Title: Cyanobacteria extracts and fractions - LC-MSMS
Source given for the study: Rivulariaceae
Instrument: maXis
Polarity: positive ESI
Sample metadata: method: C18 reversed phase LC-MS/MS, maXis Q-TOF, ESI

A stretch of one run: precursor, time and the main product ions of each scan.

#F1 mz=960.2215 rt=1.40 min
  158.941,"4"
  337.165,"4"
  339.183,"55"
  340.182,"11"
  341.197,"43"
  342.198,"10"
  343.216,"7"
  357.202,"9"
  622.028,"6"
  644.013,"100"
  645.016,"18"
  646.018,"4"

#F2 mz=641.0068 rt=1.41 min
  220.919,"9"
  327.218,"14"
  602.021,"100"
  641.000,"17"

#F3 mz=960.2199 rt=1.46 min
  339.183,"66"
  340.184,"15"
  341.197,"37"
  342.203,"9"
  343.212,"4"
  357.196,"10"
  358.193,"3"
  644.011,"100"
  645.016,"19"
  646.017,"4"

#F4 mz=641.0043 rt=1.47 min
  323.185,"10"
  325.201,"12"
  327.217,"11"
  341.195,"10"
  538.804,"10"
  602.021,"100"
  603.023,"20"

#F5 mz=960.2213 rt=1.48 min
  299.050,"3"
  339.184,"63"
  340.187,"14"
  341.198,"41"
  342.204,"6"
  343.214,"3"
  357.192,"9"
  358.196,"5"
  551.326,"3"
  622.034,"4"
  644.012,"100"
  645.014,"13"

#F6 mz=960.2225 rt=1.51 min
  339.184,"90"
  340.190,"20"
  341.199,"62"
  342.168,"4"
  342.206,"5"
  343.211,"4"
  357.200,"11"
  532.797,"4"
  547.097,"4"
  622.040,"7"
  644.010,"100"
  645.013,"21"

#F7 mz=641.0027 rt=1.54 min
  325.201,"16"
  327.217,"11"
  330.918,"11"
  525.059,"10"
  602.024,"100"
  603.029,"20"
  622.035,"13"
  641.001,"13"

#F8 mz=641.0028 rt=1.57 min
  329.169,"11"
  388.794,"12"
  508.812,"11"
  562.830,"12"
  602.019,"100"
  603.031,"10"
  622.034,"25"

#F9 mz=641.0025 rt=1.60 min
  327.218,"10"
  404.910,"11"
  517.999,"14"
  582.013,"19"
  602.020,"100"
  622.036,"15"

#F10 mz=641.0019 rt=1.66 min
  158.949,"17"
  323.192,"17"
  339.191,"17"
  602.020,"100"
  603.028,"18"
  622.030,"33"
  630.996,"22"
  641.003,"50"

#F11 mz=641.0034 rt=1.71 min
  326.149,"12"
  339.185,"12"
  366.875,"15"
  558.899,"13"
  569.494,"12"
  582.038,"12"
  602.022,"100"
  603.023,"22"
  622.031,"24"
  641.003,"14"

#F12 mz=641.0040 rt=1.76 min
  323.189,"11"
  324.202,"14"
  341.197,"11"
  422.904,"12"
  602.022,"100"
  603.024,"23"
  622.025,"27"

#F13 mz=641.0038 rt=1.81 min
  343.211,"9"
  366.872,"9"
  522.841,"8"
  540.005,"10"
  602.018,"100"
  603.024,"22"
  604.037,"10"
  622.031,"18"
  641.002,"8"

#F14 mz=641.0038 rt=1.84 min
  158.944,"12"
  464.499,"10"
  476.975,"11"
  518.008,"12"
  526.860,"10"
  582.034,"11"
  602.023,"100"
  603.024,"29"
  609.915,"11"
  622.038,"12"
  637.987,"10"

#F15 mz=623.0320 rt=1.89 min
  287.936,"4"
  289.931,"5"
  290.915,"4"
  331.944,"9"
  333.938,"4"
  351.953,"7"
  353.947,"4"
  393.964,"19"
  413.970,"12"
  415.966,"12"
  455.984,"15"
  457.978,"6"
  475.990,"18"
  477.985,"33"
  540.004,"84"
  541.008,"9"
  558.015,"27"
  623.032,"100"

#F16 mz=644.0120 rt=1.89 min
  327.187,"5"
  542.010,"8"
  562.021,"5"
  582.019,"6"
  602.023,"34"
  622.026,"5"
  644.011,"100"

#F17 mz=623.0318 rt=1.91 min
  269.924,"4"
  289.931,"6"
  290.915,"4"
  331.945,"10"
  351.951,"7"
  393.963,"17"
  395.958,"3"
  413.970,"11"
  415.966,"12"
  455.983,"17"
  457.979,"5"
  475.989,"19"
  477.985,"31"
  478.983,"4"
  540.004,"85"
  541.007,"10"
  558.015,"29"
  623.031,"100"

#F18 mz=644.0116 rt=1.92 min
  158.941,"4"
  337.165,"4"
  426.852,"4"
  435.927,"4"
  506.945,"5"
  538.011,"4"
  602.019,"25"
  603.029,"4"
  640.990,"4"
  644.010,"100"

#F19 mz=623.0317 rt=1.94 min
  289.932,"5"
  331.945,"8"
  351.951,"6"
  353.947,"4"
  393.964,"16"
  413.971,"11"
  415.966,"13"
  455.984,"16"
  457.978,"4"
  475.990,"17"
  477.986,"31"
  478.986,"4"
  540.004,"80"
  541.006,"8"
  558.015,"25"
  623.032,"100"

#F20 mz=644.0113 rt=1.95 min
  384.867,"5"
  393.958,"6"
  443.171,"5"
  496.756,"6"
  517.994,"6"
  562.019,"6"
  582.013,"8"
  602.022,"56"
  622.020,"6"
  639.966,"6"
  644.011,"100"

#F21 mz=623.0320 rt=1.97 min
  269.924,"4"
  289.932,"7"
  290.915,"4"
  291.927,"4"
  331.944,"11"
  351.952,"8"
  353.948,"4"
  393.963,"18"
  413.971,"13"
  415.966,"11"
  455.983,"18"
  457.979,"5"
  475.990,"18"
  477.986,"34"
  540.004,"85"
  541.008,"11"
  558.016,"28"
  623.032,"100"

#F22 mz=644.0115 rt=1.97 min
  325.202,"4"
  327.216,"5"
  338.886,"4"
  582.009,"6"
  602.026,"23"
  603.016,"4"
  604.038,"5"
  637.973,"5"
  644.011,"100"

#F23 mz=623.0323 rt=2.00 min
  269.922,"4"
  289.932,"6"
  290.915,"3"
  311.935,"3"
  331.943,"10"
  333.941,"3"
  351.951,"7"
  393.964,"18"
  413.971,"13"
  415.966,"11"
  455.982,"17"
  457.979,"5"
  475.989,"18"
  477.985,"29"
  540.004,"85"
  541.006,"9"
  558.014,"26"
  623.032,"100"

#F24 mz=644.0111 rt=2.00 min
  180.915,"3"
  325.203,"3"
  540.017,"5"
  602.023,"32"
  603.031,"4"
  622.023,"5"
  644.011,"100"

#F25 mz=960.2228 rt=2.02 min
  339.183,"85"
  340.183,"17"
  341.199,"31"
  342.200,"10"
  343.216,"7"
  357.195,"16"
  359.206,"6"
  477.976,"4"
  533.852,"5"
  622.025,"8"
  644.011,"100"
  645.012,"17"
  646.015,"4"

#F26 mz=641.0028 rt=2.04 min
  310.890,"18"
  323.188,"26"
  325.206,"50"
  339.182,"24"
  503.106,"17"
  550.087,"17"
  602.023,"100"
  603.028,"36"

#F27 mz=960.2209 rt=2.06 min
  339.184,"54"
  340.188,"10"
  341.200,"30"
  343.216,"6"
  357.199,"5"
  358.202,"3"
  622.030,"6"
  644.010,"100"
  645.013,"14"

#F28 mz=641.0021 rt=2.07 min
  226.934,"8"
  325.206,"12"
  327.212,"7"
  339.179,"8"
  341.204,"7"
  434.865,"8"
  510.959,"8"
  539.998,"9"
  602.021,"100"
  622.026,"11"

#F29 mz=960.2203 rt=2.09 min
  158.943,"5"
  339.184,"74"
  340.189,"25"
  341.156,"4"
  341.199,"30"
  342.199,"5"
  343.219,"8"
  357.192,"12"
  622.023,"7"
  644.013,"100"
  645.013,"17"
  646.024,"4"

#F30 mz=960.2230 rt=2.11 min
  339.182,"50"
  340.188,"28"
  341.197,"41"
  342.205,"7"
  343.215,"3"
  357.197,"9"
  622.045,"3"
  644.013,"100"
  645.020,"22"
  952.312,"4"

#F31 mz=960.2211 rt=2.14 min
  339.183,"50"
  340.186,"15"
  341.199,"33"
  342.211,"7"
  343.177,"4"
  343.215,"6"
  344.223,"3"
  357.194,"5"
  487.000,"3"
  622.021,"5"
  623.038,"4"
  644.011,"100"
  645.017,"16"
  751.682,"3"

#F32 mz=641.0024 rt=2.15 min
  323.186,"10"
  334.876,"9"
  418.851,"11"
  540.004,"9"
  582.014,"14"
  602.025,"100"

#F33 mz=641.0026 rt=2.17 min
  308.941,"14"
  325.199,"17"
  366.868,"12"
  582.018,"18"
  602.025,"100"
  603.025,"20"
  604.029,"16"
  622.039,"22"
  641.003,"19"

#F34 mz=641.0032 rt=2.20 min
  90.948,"19"
  325.207,"17"
  327.225,"19"
  366.875,"24"
  439.992,"26"
  454.862,"15"
  456.962,"18"
  466.867,"15"
  517.316,"15"
  602.023,"100"
  603.029,"15"
  622.028,"18"

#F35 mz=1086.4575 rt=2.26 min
  187.108,"13"
  215.103,"24"
  227.988,"14"
  229.986,"10"
  243.098,"56"
  244.098,"13"
  308.155,"9"
  498.104,"66"
  499.105,"19"
  500.098,"65"
  501.100,"20"
  622.023,"7"
  644.014,"8"
  1068.445,"84"
  1069.451,"51"
  1070.447,"100"
  1071.452,"49"
  1086.454,"10"

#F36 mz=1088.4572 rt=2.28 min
  215.104,"12"
  227.986,"26"
  229.983,"19"
  243.097,"63"
  244.102,"8"
  308.150,"11"
  498.099,"92"
  499.101,"26"
  500.099,"49"
  501.101,"14"
  571.347,"10"
  1068.449,"100"
  1069.450,"66"
  1070.447,"70"
  1071.448,"53"
  1072.453,"15"
  1086.467,"10"
  1088.460,"9"

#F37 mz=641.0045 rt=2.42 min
  329.232,"11"
  540.006,"15"
  582.022,"14"
  602.021,"100"
  602.520,"13"
  603.027,"15"
  622.043,"20"

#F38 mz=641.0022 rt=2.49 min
  325.199,"43"
  366.869,"31"
  602.032,"100"
  622.023,"47"
  641.002,"27"

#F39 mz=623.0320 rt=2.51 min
  289.931,"5"
  290.915,"4"
  331.943,"9"
  351.951,"7"
  353.947,"4"
  393.964,"17"
  395.959,"4"
  413.970,"11"
  415.967,"12"
  455.983,"16"
  457.978,"4"
  475.989,"19"
  477.986,"34"
  478.983,"4"
  540.004,"88"
  541.005,"9"
  558.015,"27"
  623.032,"100"

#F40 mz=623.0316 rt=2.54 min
  269.924,"4"
  289.931,"6"
  331.945,"9"
  333.940,"4"
  351.951,"6"
  353.947,"4"
  393.963,"17"
  395.958,"4"
  413.970,"12"
  415.966,"11"
  455.983,"15"
  457.978,"5"
  475.989,"18"
  477.986,"34"
  540.004,"81"
  541.006,"10"
  558.015,"26"
  623.031,"100"

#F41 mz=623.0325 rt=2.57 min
  289.932,"6"
  331.945,"10"
  351.951,"8"
  353.946,"4"
  393.964,"20"
  413.971,"12"
  415.967,"12"
  455.983,"18"
  457.978,"6"
  475.989,"18"
  477.985,"31"
  540.004,"83"
  541.007,"9"
  558.015,"31"
  623.032,"100"

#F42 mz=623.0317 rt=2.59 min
  289.930,"4"
  331.944,"9"
  351.952,"6"
  393.963,"17"
  413.971,"11"
  415.966,"10"
  455.982,"15"
  457.978,"6"
  475.990,"15"
  477.985,"29"
  478.990,"4"
  540.004,"82"
  541.007,"10"
  558.015,"26"
  623.031,"100"

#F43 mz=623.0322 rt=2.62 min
  269.923,"4"
  289.932,"6"
  331.944,"11"
  351.951,"6"
  353.948,"4"
  373.956,"4"
  393.964,"20"
  413.970,"11"
  415.967,"11"
  455.984,"16"
  457.979,"7"
  475.990,"19"
  477.985,"34"
  478.986,"4"
  540.004,"85"
  541.006,"11"
  558.016,"27"
  623.032,"100"

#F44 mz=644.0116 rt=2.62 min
  310.920,"4"
  370.831,"5"
  432.848,"4"
  448.858,"4"
  519.923,"5"
  567.694,"4"
  576.707,"4"
  582.003,"4"
  602.019,"27"
  622.035,"5"
  644.012,"100"

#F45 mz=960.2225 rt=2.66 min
  339.182,"64"
  340.187,"18"
  341.199,"34"
  342.205,"11"
  343.216,"7"
  357.195,"13"
  358.205,"5"
  573.929,"4"
  622.031,"5"
  644.012,"100"
  645.017,"12"

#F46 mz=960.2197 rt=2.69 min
  339.184,"79"
  340.189,"18"
  341.200,"42"
  342.205,"13"
  343.209,"6"
  357.197,"8"
  622.032,"5"
  644.010,"100"
  645.014,"12"
  646.010,"5"

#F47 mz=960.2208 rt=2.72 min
  193.075,"4"
  337.172,"5"
  339.182,"47"
  340.189,"11"
  341.199,"29"
  342.200,"5"
  357.194,"15"
  478.936,"4"
  622.022,"4"
  644.013,"100"
  645.017,"15"

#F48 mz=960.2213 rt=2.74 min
  317.968,"3"
  337.164,"4"
  339.181,"55"
  340.184,"10"
  341.198,"25"
  342.206,"6"
  343.208,"3"
  357.197,"9"
  644.012,"100"
  645.013,"11"

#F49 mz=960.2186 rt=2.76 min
  226.937,"4"
  235.055,"4"
  339.181,"52"
  340.186,"12"
  341.201,"57"
  342.217,"5"
  343.219,"12"
  357.196,"17"
  358.199,"4"
  456.091,"5"
  622.029,"5"
  644.013,"100"
  645.019,"17"
  646.004,"6"
  686.264,"5"
  816.714,"5"

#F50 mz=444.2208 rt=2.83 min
  106.038,"5"
  121.050,"100"
  122.053,"5"
  132.020,"27"
  219.132,"28"
  247.128,"24"
  268.871,"4"
  286.898,"4"
  296.891,"4"
  389.915,"4"

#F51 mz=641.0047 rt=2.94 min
  325.203,"34"
  420.870,"17"
  574.947,"15"
  602.022,"100"
  603.010,"20"
  622.027,"14"

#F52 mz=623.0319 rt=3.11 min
  289.931,"6"
  331.944,"10"
  351.951,"7"
  393.964,"17"
  413.969,"11"
  415.967,"11"
  455.983,"14"
  457.979,"5"
  475.989,"18"
  477.986,"33"
  540.004,"85"
  541.006,"8"
  558.015,"27"
  623.032,"100"

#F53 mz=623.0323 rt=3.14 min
  269.923,"4"
  289.931,"6"
  290.915,"4"
  331.944,"9"
  351.952,"7"
  393.963,"19"
  395.958,"4"
  413.970,"13"
  415.966,"10"
  455.983,"16"
  457.979,"5"
  475.990,"18"
  477.986,"31"
  478.984,"4"
  540.004,"82"
  541.007,"10"
  558.016,"27"
  623.032,"100"

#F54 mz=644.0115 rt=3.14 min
  339.181,"9"
  455.988,"8"
  518.022,"6"
  582.013,"6"
  602.021,"19"
  603.026,"10"
  622.025,"5"
  644.009,"100"

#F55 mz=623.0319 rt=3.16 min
  289.931,"4"
  331.943,"9"
  351.951,"7"
  393.964,"18"
  413.971,"11"
  415.967,"11"
  455.983,"15"
  457.978,"6"
  475.991,"16"
  477.986,"28"
  540.004,"81"
  541.006,"9"
  558.015,"27"
  623.031,"100"

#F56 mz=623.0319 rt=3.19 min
  289.932,"6"
  290.917,"4"
  291.926,"4"
  331.944,"9"
  333.940,"4"
  351.951,"7"
  353.948,"5"
  393.964,"20"
  413.970,"13"
  415.967,"12"
  455.983,"18"
  457.981,"5"
  475.990,"19"
  477.984,"33"
  540.004,"87"
  541.008,"11"
  558.015,"28"
  623.032,"100"

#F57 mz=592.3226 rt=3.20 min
  70.032,"14"
  140.083,"86"
  141.085,"10"
  150.068,"53"
  151.072,"9"
  168.081,"100"
  169.085,"9"
  215.100,"21"
  243.096,"16"
  295.157,"9"
  324.179,"11"
  334.165,"28"
  335.167,"10"
  420.183,"11"
  421.191,"9"
  436.237,"28"
  462.261,"10"
  578.821,"10"

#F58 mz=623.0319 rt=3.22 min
  289.930,"5"
  331.943,"8"
  351.951,"6"
  353.947,"4"
  393.964,"18"
  413.972,"9"
  415.967,"10"
  455.981,"15"
  457.977,"4"
  475.989,"17"
  477.985,"28"
  478.985,"4"
  540.004,"79"
  541.008,"8"
  558.015,"26"
  623.032,"100"

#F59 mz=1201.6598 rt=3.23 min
  140.083,"11"
  158.941,"13"
  168.081,"22"
  243.098,"16"
  334.167,"12"
  352.178,"7"
  420.186,"54"
  421.186,"15"
  436.240,"11"
  462.265,"7"
  748.405,"7"
  749.411,"7"
  999.540,"7"
  1183.653,"100"
  1184.647,"74"
  1185.659,"37"
  1186.637,"8"
  1201.671,"26"

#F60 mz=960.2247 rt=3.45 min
  158.943,"7"
  216.906,"5"
  339.186,"48"
  340.189,"8"
  341.194,"29"
  342.203,"8"
  343.213,"5"
  357.196,"14"
  358.192,"6"
  371.219,"5"
  622.026,"6"
  644.010,"100"
  645.004,"16"
